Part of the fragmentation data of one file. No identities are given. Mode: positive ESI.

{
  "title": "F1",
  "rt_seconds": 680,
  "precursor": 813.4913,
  "peakList": {"797.5165": 100, "798.5197": 50, "799.5231": 14, "813.4913": 4}
}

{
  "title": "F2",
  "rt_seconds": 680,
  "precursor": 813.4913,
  "peakList": {"62.0171": 6, "75.0404": 4, "96.8624": 100, "112.8543": 4, "149.0732": 4, "153.1448": 7, "153.1489": 7, "162.9748": 10, "162.9842": 13, "162.9889": 7, "178.8145": 6, "178.8347": 8, "178.8495": 6, "280.3113": 5, "300.1493": 6, "300.1565": 8, "300.1781": 6, "468.9883": 5, "468.9997": 9, "476.9727": 4, "535.2773": 5, "651.8952": 5, "651.9140": 9, "813.4982": 10}
}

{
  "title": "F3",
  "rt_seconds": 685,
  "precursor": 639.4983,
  "peakList": {"639.4982": 100}
}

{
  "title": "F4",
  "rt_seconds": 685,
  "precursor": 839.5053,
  "peakList": {"839.5053": 100}
}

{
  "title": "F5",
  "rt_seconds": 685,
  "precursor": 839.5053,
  "peakList": {"96.8623": 33, "140.1178": 18, "196.0476": 18, "298.3700": 23, "718.4406": 23, "811.5859": 23, "839.5053": 100}
}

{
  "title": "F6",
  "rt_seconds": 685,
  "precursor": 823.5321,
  "peakList": {"818.5771": 100, "819.5804": 52, "820.5840": 17, "823.5322": 56}
}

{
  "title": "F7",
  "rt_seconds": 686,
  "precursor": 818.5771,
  "peakList": {"818.5771": 100}
}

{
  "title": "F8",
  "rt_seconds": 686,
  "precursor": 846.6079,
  "peakList": {"818.5771": 100, "819.5804": 52, "820.5840": 17, "823.5322": 56, "824.5357": 29, "825.5389": 9, "846.6079": 12}
}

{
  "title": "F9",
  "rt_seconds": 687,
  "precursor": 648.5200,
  "peakList": {"648.5200": 100}
}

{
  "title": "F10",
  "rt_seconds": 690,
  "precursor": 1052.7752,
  "peakList": {"1024.7441": 100, "1025.7477": 68, "1026.7507": 24, "1027.7538": 7, "1029.6993": 51, "1030.7029": 34, "1031.7058": 12, "1052.7751": 16}
}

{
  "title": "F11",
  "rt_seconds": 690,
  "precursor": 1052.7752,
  "peakList": {"79.0553": 5, "81.0711": 5, "93.0704": 6, "96.8611": 9, "102.8780": 6, "107.0863": 5, "116.9765": 6, "171.7892": 4, "282.2567": 5, "307.2263": 6, "335.2598": 13, "353.6975": 4, "423.2731": 8, "1052.7791": 100}
}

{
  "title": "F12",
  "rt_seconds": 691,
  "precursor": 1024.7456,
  "peakList": {"1024.7456": 100}
}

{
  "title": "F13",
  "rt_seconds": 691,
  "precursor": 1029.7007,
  "peakList": {"1024.7456": 100, "1025.7491": 65, "1026.7522": 24, "1027.7552": 6, "1029.7007": 90}
}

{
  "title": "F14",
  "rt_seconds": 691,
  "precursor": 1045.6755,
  "peakList": {"1045.6755": 100}
}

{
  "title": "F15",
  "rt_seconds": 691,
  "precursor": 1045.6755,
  "peakList": {"75.0389": 6, "96.8584": 14, "96.8652": 23, "153.1386": 10, "162.9860": 26, "179.2200": 6, "221.9467": 7, "345.3098": 6, "468.9668": 7, "496.2088": 6, "541.4329": 8, "651.9271": 14, "833.7576": 9, "870.3115": 7, "1002.7255": 7, "1045.6826": 100}
}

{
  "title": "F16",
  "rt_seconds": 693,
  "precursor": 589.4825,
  "peakList": {"589.4825": 100}
}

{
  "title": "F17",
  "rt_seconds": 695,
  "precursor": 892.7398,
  "peakList": {"892.7399": 100}
}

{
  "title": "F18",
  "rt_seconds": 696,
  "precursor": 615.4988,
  "peakList": {"615.4988": 100}
}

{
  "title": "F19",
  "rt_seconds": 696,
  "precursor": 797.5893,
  "peakList": {"615.4998": 6, "768.5642": 4, "794.5800": 100, "795.5831": 50}
}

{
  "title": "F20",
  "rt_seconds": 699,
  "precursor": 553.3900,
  "peakList": {"96.8584": 4, "96.8640": 5, "106.1120": 3, "161.1343": 3, "163.0999": 3, "263.1988": 3, "313.1816": 58, "313.2177": 3, "553.3914": 100}
}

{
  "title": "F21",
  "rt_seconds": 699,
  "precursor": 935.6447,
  "peakList": {"591.4999": 11, "592.5034": 5, "794.5795": 13, "795.5831": 7, "799.5347": 8, "820.5955": 5, "932.6329": 100, "933.6360": 55, "935.6452": 4}
}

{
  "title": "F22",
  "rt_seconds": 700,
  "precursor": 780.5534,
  "peakList": {"780.5533": 100}
}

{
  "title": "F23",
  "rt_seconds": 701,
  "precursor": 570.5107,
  "peakList": {"570.5107": 100}
}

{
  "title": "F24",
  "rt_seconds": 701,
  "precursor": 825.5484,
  "peakList": {"825.5484": 100}
}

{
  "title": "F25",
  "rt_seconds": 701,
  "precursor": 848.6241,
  "peakList": {"848.6241": 100}
}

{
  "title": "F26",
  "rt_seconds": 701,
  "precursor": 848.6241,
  "peakList": {"66.0770": 49, "96.8631": 100, "297.0519": 52, "335.2599": 81, "378.6992": 45, "488.9901": 41, "655.7977": 49, "848.6174": 52}
}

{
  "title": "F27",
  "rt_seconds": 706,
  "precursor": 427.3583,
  "peakList": {"427.3583": 100}
}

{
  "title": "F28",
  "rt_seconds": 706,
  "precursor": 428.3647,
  "peakList": {"69.0712": 6, "96.8629": 13, "136.0890": 6, "137.0969": 4, "162.9822": 6, "164.0843": 30, "165.0920": 89, "166.0954": 14, "205.1241": 11, "428.3674": 100}
}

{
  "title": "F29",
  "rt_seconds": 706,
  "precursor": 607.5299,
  "peakList": {"57.0713": 4, "62.0136": 4, "62.0167": 6, "96.8612": 9, "153.1376": 7, "162.9807": 19, "172.0381": 4, "176.0798": 4, "184.1289": 4, "300.1515": 5, "440.0691": 5, "469.0164": 8, "607.5309": 100}
}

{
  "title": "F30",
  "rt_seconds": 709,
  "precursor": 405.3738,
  "peakList": {"405.3738": 100}
}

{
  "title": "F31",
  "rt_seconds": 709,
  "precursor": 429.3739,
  "peakList": {"429.3738": 100}
}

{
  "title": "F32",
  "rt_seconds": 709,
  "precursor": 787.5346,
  "peakList": {"787.5346": 100}
}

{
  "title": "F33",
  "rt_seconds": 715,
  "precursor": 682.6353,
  "peakList": {"682.6353": 100}
}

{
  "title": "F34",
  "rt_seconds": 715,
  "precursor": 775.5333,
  "peakList": {"775.5333": 100}
}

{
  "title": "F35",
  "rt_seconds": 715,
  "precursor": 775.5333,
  "peakList": {"62.0154": 35, "96.8595": 59, "96.8650": 41, "112.0395": 31, "116.1422": 40, "153.1437": 66, "162.9753": 58, "162.9897": 100, "300.1471": 52, "301.9968": 39, "469.0233": 69, "651.9356": 90, "775.5375": 73}
}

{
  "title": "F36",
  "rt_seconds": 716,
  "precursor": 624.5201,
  "peakList": {"624.5201": 100}
}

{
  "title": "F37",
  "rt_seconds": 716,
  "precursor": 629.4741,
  "peakList": {"624.5201": 82, "625.5234": 34, "629.4741": 100}
}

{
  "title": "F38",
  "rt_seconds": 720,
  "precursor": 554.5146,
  "peakList": {"554.5146": 100}
}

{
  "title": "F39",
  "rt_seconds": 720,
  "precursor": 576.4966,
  "peakList": {"576.4966": 100}
}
